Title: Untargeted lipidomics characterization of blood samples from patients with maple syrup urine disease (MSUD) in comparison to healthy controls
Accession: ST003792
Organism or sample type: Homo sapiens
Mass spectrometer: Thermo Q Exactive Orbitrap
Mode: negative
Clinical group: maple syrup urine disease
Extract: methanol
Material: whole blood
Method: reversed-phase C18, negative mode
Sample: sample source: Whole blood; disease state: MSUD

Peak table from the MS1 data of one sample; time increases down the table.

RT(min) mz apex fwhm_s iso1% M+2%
1.91 415.2701 1.1e4 14 - -
1.91 435.3115 7.2e3 4 - -
1.91 315.1451 7.2e3 4 - -
1.92 570.3415 8.4e4 3 44 12
1.92 459.2516 2.3e4 4 - -
1.92 332.1739 1.8e4 8 - -
1.92 359.0149 9.4e3 10 - -
1.92 343.0372 8.9e3 4 - -
1.92 243.0873 7.6e3 4 - -
1.93 572.2996 1.2e5 3 33 -
1.93 638.3315 1.1e5 3 33 -
1.93 392.2574 1.0e5 4 19 -
1.93 403.1950 5.3e4 6 27 -
1.93 146.9648 5.0e4 63 - -
1.93 465.3586 3.0e4 4 27 -
1.93 598.2889 1.4e4 4 - -
1.93 249.1494 1.0e4 4 - -
1.93 183.1130 8.9e3 6 - -
1.93 438.2946 8.7e3 3 - -
1.93 182.0814 8.5e3 4 - -
1.94 412.2859 5.5e4 3 - -
1.94 515.6809 2.3e4 3 - -
1.94 520.3488 1.4e4 3 - -
1.94 617.0625 1.1e4 3 - -
1.94 463.0118 9.2e3 5 - -
1.95 597.3046 8.2e4 2 24 -
1.95 450.2628 8.0e4 3 25 -
1.95 376.2528 1.9e4 2 - -
1.95 941.4566 1.7e4 2 - -
1.95 666.0599 1.1e4 3 - -
1.95 258.1791 1.0e4 12 - -
1.95 447.1343 9.0e3 6 - -
1.95 153.0658 8.9e3 8 - -
1.95 422.3278 6.7e4 2 29 -
1.95 438.3589 4.7e4 2 - -
1.95 506.3485 4.2e4 3 - -
1.95 281.2404 3.0e4 14 - -
1.95 592.3260 2.7e4 2 - -
1.95 564.3518 2.3e4 2 - -
1.95 279.2169 1.3e4 3 - -
1.95 314.1682 8.5e3 13 - -
1.95 270.1695 7.3e3 41 - -
1.96 251.2015 9.5e4 5 19 -
1.96 330.2471 1.7e4 2 - -
1.96 220.9955 1.7e4 66 - -
1.96 593.0260 1.2e4 2 - -
1.96 202.1078 1.1e4 3 - -
1.96 253.1445 9.0e3 3 - -
1.97 597.2819 1.0e4 10 - -
1.97 168.0656 9.0e3 18 - -
1.98 626.3466 1.5e5 3 36 -
1.98 307.1947 9.1e4 4 19 -
1.98 478.2947 2.5e4 3 - -
1.98 466.2940 2.1e4 2 - -
1.98 517.3896 1.9e4 2 - -
1.98 494.2890 1.6e4 2 - -
1.99 429.2858 6.1e4 7 27 -
1.99 429.2037 2.7e4 2 - -
1.99 285.2436 2.4e4 5 - -
1.99 623.0365 1.9e4 2 - -
1.99 550.3151 1.8e4 2 - -
1.99 652.3473 1.4e4 4 - -
1.99 201.1489 1.1e4 5 - -
1.99 611.2977 8.2e3 5 - -
1.99 415.2633 9.1e4 2 20 -
1.99 528.3092 3.3e4 3 - -
1.99 325.2750 3.0e4 3 - -
1.99 424.1773 2.5e4 4 - -
1.99 373.0453 1.3e4 7 - -
1.99 271.1917 1.0e4 23 - -
2.00 381.2317 1.6e5 3 19 -
2.00 435.2517 1.6e5 5 20 -
2.00 421.2031 7.4e4 3 26 -
2.00 136.0574 6.0e4 3 - -
2.00 613.0329 4.1e4 3 - -
2.00 653.3011 1.9e4 4 - -
2.00 684.3497 1.8e4 2 - -
2.00 594.3420 1.7e4 3 - -
2.00 588.3305 1.7e4 4 - -
2.00 135.2974 1.2e4 3 - -
2.00 245.1393 1.1e4 15 - -
2.00 161.0809 8.1e3 4 - -
2.00 137.0343 8.1e3 16 - -
2.01 564.3308 8.1e4 3 - -
2.01 183.0118 3.9e4 4 - -
2.01 580.3265 2.1e4 5 - -
2.01 589.2847 1.8e4 6 - -
2.01 414.2944 1.6e4 48 - -
2.01 437.1772 1.5e4 3 - -
2.01 481.2114 1.4e4 3 - -
2.01 535.4004 1.1e4 2 - -
2.01 331.1760 8.0e3 7 - -
2.02 504.3093 1.4e5 3 23 -
2.02 149.0084 1.1e5 4 - -
2.02 666.3630 9.9e4 3 30 -
2.02 660.3501 6.2e4 3 28 -
2.02 509.2887 4.3e4 3 - -
2.02 582.2963 3.6e4 3 56 -
2.02 369.3009 2.1e4 10 - -
2.02 618.7977 1.8e4 3 - -
2.02 311.2592 1.7e4 14 - -
2.02 451.3430 1.5e4 8 - -
2.02 355.2855 1.3e4 25 - -
2.02 509.3846 9.0e3 4 - -
2.02 338.9887 8.0e3 4 - -
2.03 425.2580 9.7e4 3 22 -
2.03 239.2014 6.1e4 8 - -
2.03 313.2387 5.2e4 5 20 -
2.03 438.2625 4.3e4 2 - -
2.03 925.4619 4.2e4 3 44 -
2.03 510.2829 2.2e4 3 - -
2.03 548.2993 2.1e4 2 - -
2.03 329.2489 2.1e4 18 - -
2.03 166.0394 1.9e4 5 - -
2.03 367.2316 1.9e4 13 - -
2.03 1111.6209 1.8e4 5 - -
2.03 590.2916 1.6e4 9 - -
2.03 167.0367 1.6e4 3 - -
2.03 406.2727 1.5e4 4 - -
2.03 150.0079 1.4e4 3 - -
2.03 572.3360 1.4e4 2 - -
2.03 651.5209 1.1e4 22 - -
2.03 594.7967 1.0e4 6 - -
2.04 469.2837 5.4e4 3 - -
2.04 582.2797 3.2e4 3 - -
2.04 394.2727 2.8e4 7 - -
2.04 485.2668 2.5e4 3 - -
2.04 557.3349 2.3e4 4 - -
2.04 416.3100 1.7e4 48 - -
2.04 551.0327 1.3e4 4 - -
2.04 137.0234 8.5e3 13 - -
2.04 126.0546 7.6e3 4 - -
2.05 581.2872 5.3e4 9 52 -
2.05 1135.6229 1.7e4 5 - -
2.05 576.3309 1.7e4 4 - -
2.05 507.2727 1.6e4 4 - -
2.05 467.3378 1.4e4 4 - -
2.05 136.0754 1.2e4 41 - -
2.05 405.3012 8.8e3 3 - -
2.05 339.2902 3.7e4 7 - -
2.05 299.2018 3.4e4 6 - -
2.05 953.4923 2.9e4 2 - -
2.05 558.2816 2.5e4 5 - -
2.05 1109.6086 2.1e4 4 73 -
2.05 485.3848 1.5e4 3 - -
2.05 1133.6109 1.5e4 3 - -
2.05 240.2048 1.1e4 6 - -
2.05 608.3570 9.3e3 5 - -
2.06 441.2792 6.0e4 3 - -
2.06 628.3621 5.7e4 6 46 -
2.06 528.2731 3.9e4 3 - -
2.06 419.2061 1.2e4 4 - -
2.07 305.2485 9.8e4 5 22 -
2.07 664.4199 9.8e4 3 35 -
2.07 680.3785 4.3e4 3 - -
2.07 508.3641 3.7e4 3 - -
2.07 566.3467 3.3e4 3 - -
2.07 573.1412 2.5e4 2 - -
2.07 450.3590 1.7e4 4 - -
2.07 561.2899 1.5e4 3 - -
2.07 603.3000 1.2e4 13 - -
2.07 648.3524 1.1e4 4 - -
2.08 398.3275 8.4e4 2 35 -
2.08 414.3589 8.3e4 3 19 -
2.08 669.2968 6.8e4 3 42 -
2.08 309.2049 5.5e4 3 - -
2.08 537.3579 4.7e4 2 - -
2.08 415.3219 4.7e4 2 32 -
2.08 391.2859 2.7e4 3 - -
2.08 255.2189 2.6e4 31 - -
2.08 540.3519 2.4e4 2 - -
2.08 255.2467 2.4e4 4 - -
2.08 255.2217 2.4e4 6 - -
2.08 363.2213 2.3e4 2 - -
2.08 354.3378 2.3e4 3 - -
2.08 158.1175 2.0e4 2 - -
2.08 444.3038 2.0e4 13 - -
2.08 172.1050 1.7e4 53 - -
2.08 465.3220 1.4e4 3 - -
2.08 453.3589 1.2e4 4 - -
2.08 270.1694 1.0e4 5 - -
2.08 255.2150 8.4e3 3 - -
2.09 351.2212 6.7e4 3 - -
2.09 393.2413 5.2e4 3 - -
2.09 395.2571 4.8e4 2 - -
2.09 443.3166 2.0e4 10 - -
2.09 609.0576 1.9e4 2 - -
2.09 431.3014 1.6e4 8 - -
2.09 595.8043 1.6e4 4 - -
2.09 594.2941 1.4e4 12 - -
2.09 337.2369 1.1e4 4 - -
2.09 283.1915 1.1e4 9 - -
2.10 359.2206 4.3e4 2 - -
2.10 464.2779 1.8e4 3 - -
2.10 213.4990 1.3e4 2 - -
2.10 489.3584 1.3e4 4 - -
2.10 157.0607 8.0e3 4 - -
2.11 629.0033 4.7e4 2 - -
2.11 568.9816 4.5e4 3 - -
2.11 450.2629 3.5e4 3 - -
2.11 696.3746 3.0e4 2 - -
2.11 299.0062 1.4e4 33 - -
2.11 311.1503 1.3e4 7 - -
2.11 159.9778 1.3e4 31 - -
2.11 788.5461 8.7e3 2 - -
2.11 321.2106 1.6e5 3 20 -
2.11 585.3635 7.0e4 6 31 -
2.11 457.3649 5.5e4 3 30 -
2.11 622.3722 2.4e4 2 - -
2.11 431.3168 2.2e4 3 - -
2.11 511.4000 2.1e4 5 - -
2.11 343.2126 1.1e4 37 - -
2.12 443.3000 6.3e4 14 - -
2.12 431.2265 3.5e4 6 - -
2.12 694.3948 2.5e4 2 - -
2.12 570.9787 1.7e4 2 - -
2.13 353.2157 1.2e5 3 24 -
2.13 171.1381 1.2e5 127 - -
2.13 395.2466 4.7e4 3 - -
2.13 724.4051 2.4e4 3 - -
2.13 214.1525 1.1e4 33 - -
2.13 556.3264 1.3e5 3 - -
2.13 530.3017 9.9e4 3 30 36
2.13 652.3238 6.8e4 3 - -
2.13 138.5873 6.5e4 3 - -
2.13 584.3560 5.9e4 3 - -
2.13 203.0918 5.3e4 53 - -
2.13 409.2360 4.9e4 3 23 -
2.13 730.3079 4.5e4 2 - -
2.13 731.3076 4.5e4 2 - -
2.13 612.2606 4.2e4 3 - -
2.13 1109.4943 4.2e4 2 - -
2.13 712.3367 4.0e4 3 - -
2.13 265.2173 3.5e4 2 - -
2.13 592.3009 3.4e4 2 - -
2.13 718.3526 3.2e4 3 - -
2.13 482.2549 3.2e4 4 - -
2.13 638.3284 3.2e4 4 - -
2.13 491.2392 3.1e4 3 - -
2.13 820.5176 2.4e4 3 - -
2.13 217.0712 2.2e4 7 - -
2.13 159.1016 2.1e4 73 - -
2.13 740.4366 2.1e4 3 - -
2.13 257.1392 2.0e4 18 - -
2.13 181.0861 2.0e4 11 - -
2.13 131.0335 1.9e4 17 - -
2.13 161.0808 1.9e4 9 - -
2.13 233.1027 1.7e4 6 - -
2.13 411.3116 1.5e4 10 - -
2.13 203.0554 1.4e4 7 - -
2.13 666.3624 1.3e4 2 - -
2.13 201.1489 1.0e4 8 - -
2.15 424.3434 1.6e5 3 22 -
2.15 979.6968 1.6e5 3 51 -
2.15 440.3742 1.3e5 3 - -
2.15 696.3575 1.1e5 3 38 -
2.15 557.3204 6.2e4 3 - -
2.15 145.0494 6.0e4 4 - -
2.15 670.3948 4.8e4 3 - -
2.15 566.3671 4.4e4 3 - -
2.15 419.2570 3.5e4 3 - -
2.15 158.1175 3.3e4 3 - -
2.15 358.2966 3.2e4 3 - -
2.15 215.1283 2.8e4 8 - -
2.15 421.2726 2.6e4 3 - -
2.15 708.4088 2.5e4 7 - -
2.15 383.3167 2.3e4 6 - -
2.15 213.0763 2.1e4 18 - -
2.15 189.0760 2.0e4 4 - -
2.15 301.1294 1.9e4 11 - -
2.15 267.1713 1.9e4 3 - -
2.15 245.1393 1.6e4 6 - -
2.15 211.0971 1.6e4 26 - -
2.15 142.0496 1.6e4 8 - -
2.15 127.0386 1.6e4 39 - -
2.15 162.0478 1.5e4 35 - -
2.15 154.0861 1.5e4 5 - -
2.15 167.0703 1.5e4 22 - -
2.15 175.0602 1.4e4 4 - -
2.15 653.5357 1.4e4 12 - -
2.15 163.0753 1.4e4 17 - -
2.15 255.1238 1.4e4 16 - -
2.15 331.1400 1.4e4 12 - -
2.15 216.1236 1.3e4 4 - -
2.15 247.0822 1.3e4 3 - -
2.15 361.1872 1.2e4 3 - -
2.16 684.4095 1.5e5 3 40 -
2.16 546.2810 7.0e4 3 - -
2.16 301.1659 4.6e4 4 - -
2.16 381.2470 2.7e4 8 - -
2.16 219.0869 2.5e4 9 - -
2.16 757.5111 2.2e4 4 - -
2.16 463.3435 2.1e4 12 - -
2.16 143.0337 1.9e4 24 - -
2.16 202.1077 1.8e4 4 - -
2.16 138.0183 1.8e4 51 - -
2.16 221.1211 1.5e4 20 - -
2.16 287.1137 1.5e4 16 - -
2.16 289.1294 1.4e4 30 - -
2.16 253.1445 1.3e4 11 - -
2.16 137.0261 1.1e4 7 - -
2.16 359.1714 9.9e3 4 - -
2.17 640.3469 1.2e5 3 - -
2.17 608.3205 9.8e4 3 37 -
2.17 947.6109 8.8e4 3 50 -
2.17 460.2837 6.2e4 3 33 -
2.17 594.3415 5.7e4 2 - -
2.17 325.2749 3.9e4 7 - -
2.17 331.2644 3.1e4 4 - -
2.17 349.2749 2.4e4 4 - -
2.17 439.2731 2.1e4 3 - -
2.17 1051.5648 2.0e4 3 - -
2.17 161.0992 1.5e4 6 - -
2.17 299.2228 1.5e4 6 - -
2.17 327.2904 1.0e4 5 - -
2.18 652.3831 9.1e4 4 34 -
2.18 534.2816 9.1e4 3 - -
2.18 1279.9964 4.1e4 3 - -
2.18 822.4097 3.1e4 2 - -
2.18 472.3645 2.5e4 4 - -
2.18 203.0290 1.5e4 3 - -
2.18 195.1018 9.6e3 7 - -
2.19 467.3741 1.2e5 3 31 -
2.19 489.2776 1.0e5 3 - -
2.19 335.2203 6.9e4 4 - -
2.19 390.2686 4.2e4 2 - -
2.19 536.3001 3.5e4 2 - -
2.19 973.6266 2.8e4 3 - -
2.19 838.4039 2.5e4 3 - -
2.19 318.1581 2.1e4 5 - -
2.19 264.1606 2.0e4 6 - -
2.19 402.3590 1.8e4 4 - -
2.19 743.5162 1.5e4 2 - -
2.19 276.9179 1.5e4 2 - -
2.19 186.1572 1.2e4 49 - -
2.20 670.0379 1.1e5 2 - -
2.20 393.3012 9.4e4 2 - -
2.20 566.3466 7.4e4 4 39 -
2.20 582.3416 7.3e4 4 37 -
2.20 662.3656 6.5e4 3 31 -
2.20 638.3685 3.8e4 4 - -
2.20 634.3732 2.8e4 4 - -
2.20 699.4910 2.5e4 4 - -
2.20 836.4258 2.5e4 2 - -
2.20 668.3779 2.0e4 3 - -
2.20 706.3944 1.9e4 4 - -
2.20 369.3012 1.8e4 6 - -
2.20 637.3242 1.8e4 5 - -
2.20 285.2072 1.4e4 50 - -
2.20 694.3934 1.4e4 4 - -
2.20 634.1783 1.2e4 5 - -
2.21 682.3942 1.7e5 3 37 -
2.21 550.3151 1.0e5 4 30 -
2.21 520.3855 5.3e4 4 - -
2.22 537.4161 1.4e5 5 33 -
2.22 307.2643 8.3e4 3 19 -
2.22 630.3778 6.4e4 4 - -
2.22 598.3731 6.0e4 3 - -
2.22 804.4000 6.0e4 3 - -
2.22 1146.7121 3.1e4 3 - -
2.22 563.3354 2.6e4 3 - -
2.22 916.5192 2.4e4 14 - -
2.23 510.3798 5.2e4 3 - -
2.23 613.3958 5.2e4 6 47 -
2.23 636.3882 2.2e4 7 - -
2.23 491.3751 1.9e4 4 - -
2.23 564.3312 1.8e4 3 - -
2.23 361.2598 1.7e4 6 - -
2.23 648.3514 1.6e4 4 - -
2.23 136.0754 1.2e4 4 - -
2.24 437.2676 1.1e5 4 28 -
2.24 560.2975 6.8e4 4 - -
2.24 696.4097 5.9e4 3 - -
2.24 725.3887 3.9e4 3 - -
2.24 750.4381 3.3e4 2 - -
2.26 717.5192 5.8e4 3 43 -
2.26 726.4568 5.6e4 2 - -
2.26 496.3047 4.4e4 3 - -
2.26 608.3576 4.0e4 3 - -
2.26 464.3142 2.1e4 2 - -
2.26 311.2956 1.7e4 51 - -
2.26 595.3031 1.7e4 4 - -
2.26 141.0908 1.2e4 7 - -
2.26 445.3324 1.8e5 7 - -
2.26 466.3300 4.4e4 2 - -
2.26 652.3441 4.1e4 4 - -
2.26 221.0663 3.8e4 100 - -
2.26 680.4147 3.5e4 3 44 -
2.26 610.3725 3.4e4 3 - -
2.26 581.7893 2.8e4 5 - -
2.26 664.3473 2.5e4 3 - -
2.26 764.4725 1.8e4 3 - -
2.26 510.3197 1.7e4 2 - -
2.26 271.1188 1.7e4 35 - -
2.26 319.2281 1.7e4 2 - -
2.26 223.1335 1.6e4 13 - -
2.26 666.3989 1.6e4 2 - -
2.26 285.1344 1.5e4 2 - -
2.26 140.0703 1.5e4 6 - -
2.27 171.5853 1.7e5 3 - -
